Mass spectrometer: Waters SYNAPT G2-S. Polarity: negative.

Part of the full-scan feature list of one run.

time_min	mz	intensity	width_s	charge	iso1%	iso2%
12.13	872.530	6.9e2	19	-	-	-
12.13	452.277	6.3e2	11	-	-	-
12.13	869.503	6.1e2	11	-	-	-
12.13	758.497	5.9e2	26	-	-	-
12.13	762.544	5.9e2	21	1	75	-
12.13	620.394	5.5e2	17	-	-	-
12.13	906.596	5.1e2	5	-	-	-
12.13	328.234	4.8e2	12	-	-	-
12.13	634.405	4.7e2	10	1	58	-
12.13	370.278	4.5e2	5	-	-	-
12.13	820.584	4.3e2	8	-	-	-
12.13	590.380	4.2e2	15	-	-	-
12.13	876.485	4.0e2	9	-	-	-
12.13	803.522	4.0e2	21	-	-	-
12.13	904.582	3.8e2	17	-	-	-
12.13	892.454	3.8e2	6	-	-	-
12.13	865.518	3.8e2	12	-	-	-
12.13	806.532	3.7e2	15	-	-	-
12.13	908.558	3.4e2	8	-	-	-
12.13	634.370	3.3e2	28	-	-	-
12.14	485.272	3.6e3	7	1	34	-
12.14	752.521	2.9e3	9	1	44	22
12.14	716.519	2.6e3	12	1	41	-
12.14	369.337	2.5e3	8	1	19	-
12.14	712.490	2.1e3	10	-	-	-
12.14	476.278	2.0e3	19	1	33	-
12.14	728.522	1.6e3	9	-	-	-
12.14	724.523	1.5e3	8	-	-	-
12.14	694.480	1.5e3	12	1	37	-
12.14	846.512	1.2e3	9	1	40	-
12.14	760.525	1.2e3	8	-	-	-
12.14	874.548	1.1e3	11	-	-	-
12.14	816.550	1.1e3	18	1	48	-
12.14	875.577	1.0e3	10	-	-	-
12.14	828.501	8.8e2	10	1	34	-
12.14	756.548	7.0e2	5	-	-	-
12.14	793.491	6.7e2	11	-	-	-
12.14	814.432	6.6e2	11	-	-	-
12.14	800.555	6.1e2	11	-	-	-
12.14	942.588	5.7e2	9	1	83	-
